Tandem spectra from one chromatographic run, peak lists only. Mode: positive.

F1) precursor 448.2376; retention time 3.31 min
Ion m/z    int [%]
86.0956    15
116.0715   7
122.0284   7
130.0512   100
143.0758   10
146.0285   25
159.0505   10
177.0311   9
179.0520   10
185.1317   7
186.0627   15
189.0917   7
217.0725   8
221.1553   8
227.1299   10
235.1321   7
242.1241   9
269.1873   7
273.1241   9
289.1826   9
301.1893   7
307.1906   11
333.2076   14
349.2048   11
374.1496   8
382.1880   7
397.1844   11
410.1974   13
428.2111   48
429.2151   12
430.2154   10
432.2052   10
446.1803   8
446.2218   77
446.2696   15
448.2345   49

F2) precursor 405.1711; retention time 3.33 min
Ion m/z    int [%]
111.0428   18
112.0787   23
116.0716   18
132.0795   12
140.0696   17
141.0754   10
155.1106   9
159.0919   9
159.1233   11
162.0256   20
169.0883   9
179.0487   100
180.0589   14
191.1099   18
209.1216   40
224.1347   10
227.1295   20
260.1324   13
264.1649   9
283.1896   11
288.1401   11
289.1823   9
305.1953   8
309.2130   9
323.1877   11
324.2220   9
325.2164   8
326.2355   10
363.7192   8
386.1582   10
386.1995   14
387.2349   12
403.1606   12
403.1869   11
403.2216   10
405.1691   21

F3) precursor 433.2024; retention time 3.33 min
Ion m/z    int [%]
86.0966    15
117.0723   8
120.0835   9
121.1018   12
130.0495   14
145.1026   8
149.0662   9
154.1223   9
163.1142   9
165.0614   9
179.0538   14
182.0784   9
187.1173   9
205.0926   9
217.0824   13
226.1184   9
229.1564   47
234.1502   10
235.1413   9
237.1506   9
255.1518   11
259.0743   15
285.1339   10
302.1513   12
312.1649   22
315.1722   10
316.1635   14
330.1776   15
355.1584   9
414.1739   14
416.1696   10
430.3215   13
431.1725   11
431.2022   17
431.3229   9
433.2033   100

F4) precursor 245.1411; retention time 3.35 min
Ion m/z    int [%]
81.0721    10
83.0488    10
85.0661    9
86.0974    17
93.0708    9
95.0849    8
107.0478   8
109.1018   8
111.0433   6
121.1019   8
133.1035   9
135.1180   7
145.1039   17
147.1173   8
153.1343   6
163.1147   24
165.1279   9
173.0939   8
173.1166   7
174.0805   7
181.1247   31
191.1076   26
196.1535   6
198.1880   21
199.1917   8
201.1685   11
208.1768   6
209.1194   100
210.1224   12
210.1537   7
211.1395   8
227.1310   55
228.1256   7
229.1386   10
241.2059   9
245.1386   7

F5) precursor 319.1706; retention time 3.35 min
Ion m/z    int [%]
81.0690    5
110.0763   4
116.0733   3
130.0577   3
131.0467   4
141.1362   5
143.0683   7
144.0846   3
151.1139   6
156.0839   4
162.0292   6
167.0811   4
171.1027   3
172.1144   7
174.0909   5
199.1289   3
206.0499   4
216.1428   19
217.1462   7
219.0452   5
234.1182   3
238.1456   6
239.1470   5
239.1718   7
262.7630   3
265.1801   7
281.1907   4
283.1150   4
299.1951   4
299.7092   5
300.1885   4
301.1871   4
302.1387   4
317.1563   6
317.2213   3
319.1698   100

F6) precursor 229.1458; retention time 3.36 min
Ion m/z    int [%]
86.0980    4
91.0619    4
119.0881   3
123.1159   4
135.1195   3
137.0858   7
147.1186   12
148.1245   4
151.0543   4
154.1199   7
158.0866   4
165.1042   6
165.1268   3
166.1311   4
168.1031   4
171.1506   8
175.1151   7
181.1310   4
182.1248   4
184.0673   4
185.1014   3
186.1538   4
193.1256   10
194.1335   4
195.1302   3
200.1057   4
202.0983   4
204.9662   4
207.1539   4
208.2068   4
211.1028   5
211.1362   10
212.1407   5
215.0942   5
221.0819   4
229.1462   100

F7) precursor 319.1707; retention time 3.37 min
Ion m/z    int [%]
86.0973    6
105.0733   3
107.0846   4
113.0293   5
115.0402   3
117.0552   5
123.1165   5
130.0507   5
136.0878   4
141.1016   3
141.1278   3
155.1081   4
162.0231   4
166.0806   3
172.1182   9
174.0877   4
177.0375   10
187.0586   3
189.1251   4
213.1466   3
216.1435   47
217.1523   3
219.0449   4
223.1447   3
235.1352   3
237.1608   4
247.1048   3
282.1241   5
282.1823   4
283.1603   4
290.1565   3
300.1881   4
301.1030   3
303.1694   5
317.1552   6
319.1692   100

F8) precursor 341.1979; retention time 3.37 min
Ion m/z    int [%]
83.0642    14
94.0647    12
95.0865    17
120.0105   13
122.0266   17
129.0608   13
130.0620   12
131.0915   14
133.1025   20
143.0923   17
175.1123   21
179.1197   20
182.1228   15
183.1019   12
183.1514   17
185.1372   14
208.0712   18
211.1393   24
219.0861   15
229.1546   54
230.1640   39
237.1966   14
243.1566   13
271.1674   20
273.1558   14
275.1314   16
276.2028   13
283.0651   18
294.1867   19
299.0563   15
301.0423   13
317.0720   15
323.1869   22
339.1625   20
339.1920   20
341.1935   100

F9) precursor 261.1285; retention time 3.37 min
Ion m/z    int [%]
84.0433    14
109.1017   10
110.0674   9
122.0275   14
130.0840   12
132.0910   9
141.0893   16
152.0946   9
158.1018   42
162.0207   17
167.1053   10
169.1269   9
173.1149   10
186.1770   9
191.1381   10
200.1273   9
206.1509   14
209.1189   9
217.1091   9
227.1276   19
229.1460   39
232.0700   9
232.1387   15
244.0871   9
244.1169   14
244.1889   9
245.0823   9
245.1407   50
245.2131   9
247.1546   10
248.0962   10
250.1157   9
251.1303   11
259.1424   9
259.2179   9
261.1285   100

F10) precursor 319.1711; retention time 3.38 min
Ion m/z    int [%]
84.0787    4
85.0641    7
86.0949    6
99.0485    4
121.0679   4
126.0990   6
129.0580   5
139.0810   6
143.0324   5
146.1048   6
147.0836   7
149.1326   9
162.0205   7
172.1178   36
177.0341   6
186.1182   5
198.1377   6
207.8107   4
216.1444   61
217.1511   6
221.1564   7
234.1227   4
234.1763   6
247.0953   5
247.1722   6
249.0983   4
263.0294   4
267.2020   4
284.1912   5
301.0980   5
301.1276   11
302.1443   5
304.1985   12
317.1565   6
317.2107   7
319.1696   100

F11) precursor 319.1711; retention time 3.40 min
Ion m/z    int [%]
81.0332    9
86.0983    14
90.0557    7
130.0515   7
137.1339   8
139.0490   10
149.0189   7
162.0274   8
166.1042   7
168.1369   10
170.1027   11
171.0994   7
178.1254   12
184.0779   8
211.1393   9
216.1440   75
219.0471   9
221.1536   8
222.1565   7
237.1115   9
238.1564   9
259.1230   7
265.1499   9
266.1290   9
281.1786   10
287.1498   9
291.1773   8
300.1334   7
300.1684   10
302.1298   7
303.1139   9
306.8513   7
310.2383   8
315.8496   8
317.2138   29
319.1699   100

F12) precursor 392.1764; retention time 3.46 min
Ion m/z    int [%]
86.0963    59
116.0731   13
120.0815   24
125.0951   17
126.0229   15
130.0567   19
132.0809   13
133.0959   15
139.1127   21
155.1072   14
159.0969   22
164.0402   12
169.0912   12
179.1109   14
209.1180   15
211.1362   16
213.1242   38
215.1102   12
227.1785   53
229.1534   14
235.1371   29
240.1098   14
242.1231   13
249.1019   12
261.1638   20
262.1589   14
265.1884   12
275.1956   21
293.2107   35
295.2315   13
372.1841   14
373.1961   13
374.1681   25
390.1926   25
390.2328   20
392.1728   100

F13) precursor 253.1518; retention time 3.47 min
Ion m/z    int [%]
76.0390    20
81.0683    35
82.0723    20
84.0810    20
85.0279    100
99.0885    25
101.0949   19
107.0845   26
108.0899   20
111.1171   20
114.0534   25
121.0839   21
122.0273   29
129.0546   19
134.0940   23
144.1024   38
147.0929   22
147.1134   34
150.1105   21
151.0816   20
156.0826   27
163.0642   24
163.1165   74
173.0685   23
179.0477   25
181.1269   24
184.1373   35
204.1058   22
230.1228   63
235.1364   46
236.1277   41
242.7935   32
244.1467   21
245.1476   35

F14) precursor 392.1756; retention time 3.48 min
Ion m/z    int [%]
89.0595    27
96.9342    26
101.0626   33
120.0810   71
130.0502   47
130.0641   26
132.0893   21
144.0839   24
149.0260   24
149.0950   25
159.0950   23
170.0625   54
177.1293   60
187.1501   31
189.1293   24
209.1213   40
213.1256   100
233.1662   28
235.1351   44
249.1916   21
253.1447   34
258.1734   29
261.1650   29
275.2097   27
279.1727   28
293.2130   44
312.1570   24
338.1457   24
372.1814   42
374.1561   67
374.1949   65
375.1461   23
376.1953   22
390.1731   21
390.2083   26
392.1760   87

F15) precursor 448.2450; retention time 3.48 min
Ion m/z    int [%]
86.0968    16
97.1026    9
126.0547   45
132.0132   16
137.0970   8
139.1145   11
188.0771   100
191.1034   9
204.0907   11
217.1623   8
225.1548   15
237.1474   9
243.1613   10
245.1565   13
245.1884   76
246.1924   10
265.1855   10
267.1781   13
275.2054   9
287.1371   9
289.1724   9
291.1995   18
293.2053   14
301.1834   8
302.1456   8
349.1893   9
351.2217   9
367.2147   13
411.2320   9
428.2122   18
428.2441   8
430.2300   15
446.2260   37
446.2660   14
446.3181   10
448.2387   39

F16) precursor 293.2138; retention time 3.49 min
Ion m/z    int [%]
76.0377    13
81.0727    16
91.0557    26
95.0496    20
99.0458    26
99.0809    27
105.0728   17
109.1027   20
115.0420   20
117.0537   53
117.0713   20
123.0458   18
123.0807   17
125.0940   38
137.0459   34
137.0988   15
139.0780   14
140.0844   14
141.1322   17
149.0996   25
157.0855   32
159.1168   34
163.1147   15
177.1349   14
179.1457   14
189.1142   39
195.1327   23
221.1523   31
239.1691   23
241.1970   13
257.1765   19
275.2102   18
276.2002   14
277.2188   35
291.1977   25
293.2134   100

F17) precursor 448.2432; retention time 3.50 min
Ion m/z    int [%]
116.0717   11
126.0564   34
131.0834   16
132.0147   13
145.0322   31
164.1098   13
165.1031   12
188.0765   100
189.0837   13
189.1296   17
191.1083   11
197.0502   11
201.1313   14
221.1535   18
225.1119   12
227.1789   14
239.1701   13
245.1878   48
267.1721   22
275.2008   19
293.2167   21
307.1933   15
309.2048   16
351.2169   13
369.2372   14
392.1659   15
411.2105   15
428.2059   28
428.2713   12
430.2214   19
431.2115   17
432.2492   26
446.1722   11
446.2191   37
446.3079   15
448.2395   61

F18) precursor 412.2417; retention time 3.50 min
Ion m/z    int [%]
86.0986    31
120.0814   25
133.0883   13
139.1137   18
168.1410   42
175.1146   14
196.1351   100
197.1360   22
217.1167   13
219.0777   13
219.1539   17
229.9633   11
236.1113   11
246.1401   11
247.1449   40
251.0544   11
253.1260   12
271.1110   13
275.1035   12
277.2211   35
293.1654   11
293.1937   25
295.2218   14
312.0941   15
313.1566   17
317.2115   15
333.1918   13
339.1294   12
357.1789   12
374.2418   14
375.1735   18
393.2356   12
394.2394   19
397.1631   11
401.6788   11
410.2141   45

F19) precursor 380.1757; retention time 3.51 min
Ion m/z    int [%]
88.0385    3
95.0865    2
109.1026   2
120.0122   53
121.1043   4
122.0273   2
123.0808   3
131.0897   2
149.0972   7
153.0979   2
177.0942   4
195.1019   2
223.1720   3
224.1120   4
225.0951   3
225.1515   2
239.1649   3
243.1581   7
244.1617   2
249.1863   2
252.1068   8
253.1084   3
270.1144   4
271.1041   2
298.1131   11
299.1099   2
308.1996   2
316.1227   2
342.1793   2
343.1929   2
361.1982   2
362.1665   34
363.1563   6
364.1694   3
378.1776   5
380.1750   100

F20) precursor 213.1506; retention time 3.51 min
Ion m/z    int [%]
86.0681    6
97.0652    17
100.0736   6
121.0998   5
125.0985   8
125.9884   5
129.1031   6
136.9922   7
139.1320   7
140.9852   4
149.0138   6
153.0894   4
159.0254   8
166.1032   5
167.1275   3
170.0990   7
177.1225   5
184.0965   7
192.0908   5
195.1435   10
201.1000   14
205.0453   7
206.9899   4
213.1511   100

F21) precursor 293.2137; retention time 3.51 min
Ion m/z    int [%]
81.0714    12
95.0860    31
96.0506    11
99.0446    31
107.0479   13
115.0419   13
115.0538   17
116.0190   12
123.1203   17
125.0967   23
137.0514   15
138.1070   11
143.0968   13
149.0915   15
151.1130   33
157.0886   16
162.0245   16
166.0853   12
171.1096   13
175.1124   13
189.1128   22
195.1406   17
203.1477   16
222.1107   11
228.1144   12
238.1393   17
239.1691   36
251.2029   13
257.1863   21
260.1660   12
275.1969   30
276.1246   13
277.2166   55
280.1153   12
291.2007   30
293.2096   100

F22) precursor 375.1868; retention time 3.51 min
Ion m/z    int [%]
95.0490    17
99.0806    25
123.0834   27
128.0725   13
131.0864   17
133.1019   28
135.0795   17
149.1362   19
151.1111   22
164.0761   17
165.0887   13
174.1364   16
179.1075   24
203.0635   14
207.1407   16
211.1304   13
218.0957   19
219.1390   13
227.1313   18
229.1985   14
230.1188   14
235.1326   15
239.1623   31
257.1913   21
275.2062   59
277.2168   42
293.1727   14
293.2116   44
295.2385   26
301.1479   15
320.2276   19
357.1752   100
359.1998   16
364.6797   15
373.2193   18
375.1819   28

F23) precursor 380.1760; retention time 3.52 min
Ion m/z    int [%]
88.0375    4
116.0704   3
119.0873   3
120.0122   47
121.0117   3
122.0261   4
131.0875   4
132.0109   3
133.1038   3
149.0980   6
151.1116   4
153.0747   3
155.0740   4
196.1210   3
197.1546   3
213.1201   5
224.1128   4
239.1687   5
243.1606   7
252.1079   12
298.1151   14
299.1080   3
309.1508   3
317.1284   3
345.1743   4
360.1899   4
361.1962   4
362.1665   35
363.1546   8
363.2356   3
364.1897   3
365.1940   4
372.6935   3
378.1588   5
378.1855   5
380.1750   100

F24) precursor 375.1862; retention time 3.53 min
Ion m/z    int [%]
81.0699    30
99.0799    30
119.0880   42
121.1101   24
122.0290   26
123.0836   29
131.0886   24
135.1163   24
137.0978   34
139.0736   25
145.1036   39
147.1188   28
157.0916   38
161.1327   41
173.1282   27
181.0889   27
191.1421   21
193.1242   27
193.1568   23
199.1078   21
216.1109   23
227.1035   27
230.1240   26
239.1687   30
245.1457   21
271.1609   27
275.2048   58
276.2113   35
293.2151   70
295.1820   22
323.1860   22
339.2503   21
341.2043   23
356.1830   23
357.1761   100
358.1739   29

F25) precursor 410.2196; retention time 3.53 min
Ion m/z    int [%]
81.0674    46
119.0900   23
120.0805   41
133.1044   31
151.1143   24
157.0725   31
157.0899   26
168.1418   37
172.1161   26
173.1161   24
189.1135   36
189.1337   24
193.1321   24
195.1302   35
196.1360   100
207.1114   25
247.1462   33
255.1757   30
275.2054   53
277.2187   56
279.1761   30
291.1977   41
293.2161   45
295.1387   31
295.2259   57
311.2259   46
324.2033   25
361.2312   31
373.2029   47
391.1920   38
392.1983   27
393.2058   24
408.1602   44
408.2002   27
408.2400   70
410.2169   57

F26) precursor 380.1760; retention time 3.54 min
Ion m/z    int [%]
88.0398    3
120.0122   31
121.1031   3
122.0293   3
133.1004   4
137.0973   3
147.0831   3
151.1112   2
157.0894   3
159.0851   3
167.1112   3
177.0961   6
181.0731   4
239.1647   6
243.1610   9
245.0849   4
245.1571   2
245.1720   2
247.1396   3
252.1040   9
270.1202   6
271.1227   3
298.1135   9
307.1885   2
316.1592   3
325.1940   3
345.1710   4
347.1732   3
360.1894   6
362.1646   26
363.1560   4
364.1718   5
365.1432   2
378.1598   4
378.1975   9
380.1746   100

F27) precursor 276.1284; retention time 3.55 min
Ion m/z    int [%]
84.0741    11
85.0097    9
93.0654    14
107.0900   24
109.1013   20
116.0781   9
119.0847   9
121.1020   22
123.0825   9
133.1035   16
135.0809   9
143.0697   17
147.1177   17
153.1326   10
161.1420   13
162.0223   11
163.1141   11
177.1366   10
189.1259   11
209.1410   12
211.1156   15
217.2017   11
223.1699   12
229.1647   24
230.1220   48
231.1053   14
238.1488   10
241.1845   9
243.1498   13
259.0539   11
259.1015   21
259.2085   17
261.1687   10
267.1691   11
274.1914   9
276.1293   100

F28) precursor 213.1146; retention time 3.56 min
Ion m/z    int [%]
79.0566    13
81.0314    21
81.0677    9
83.0509    11
86.0948    13
87.0341    12
87.1023    9
97.0647    20
103.0251   11
107.0894   16
109.1023   11
110.1076   9
111.0447   11
115.0332   9
116.0678   8
117.0705   12
121.1027   81
123.0831   10
131.0847   18
132.0931   11
135.0759   13
137.1341   12
149.0976   38
149.1360   10
150.1012   13
159.0891   14
166.1366   17
167.1095   96
168.1179   9
184.1127   9
185.1140   25
189.1270   14
195.1021   80
195.1364   32
196.0993   22
213.1131   100

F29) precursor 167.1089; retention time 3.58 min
Ion m/z    int [%]
79.0531    8
83.0493    8
84.9571    7
91.0554    10
93.0732    7
95.0864    7
97.0579    6
99.0806    8
107.0873   29
109.0615   9
110.1049   11
119.0854   10
120.0803   17
121.1022   77
122.0990   12
123.0804   9
131.0874   37
139.1151   11
143.9994   8
144.0501   11
149.0971   42
153.1335   14
162.0087   8
167.1080   100

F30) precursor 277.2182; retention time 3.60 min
Ion m/z    int [%]
79.0554    10
85.0418    4
86.0984    4
93.0691    6
107.0494   6
107.0861   8
109.1052   4
119.0819   6
121.1033   6
123.1163   11
124.9904   4
131.0865   7
135.1202   12
136.1189   4
139.1086   5
147.1195   5
149.1343   4
150.1093   4
159.0899   3
161.1343   5
163.1589   4
165.1429   5
177.0892   4
191.1526   4
212.1183   4
220.0677   4
223.1782   4
230.1200   5
231.2137   4
259.1024   7
259.2137   11
260.1642   4
262.1748   4
262.1945   4
275.2062   4
277.2178   100

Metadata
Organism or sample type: Mus musculus
Mass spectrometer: maXis
Preparation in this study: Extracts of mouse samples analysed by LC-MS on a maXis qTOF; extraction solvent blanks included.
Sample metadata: model: MUP-uPA; genotype: Cd8a knockout
Project: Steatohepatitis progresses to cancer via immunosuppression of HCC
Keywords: HCC, NAFLD, NASH
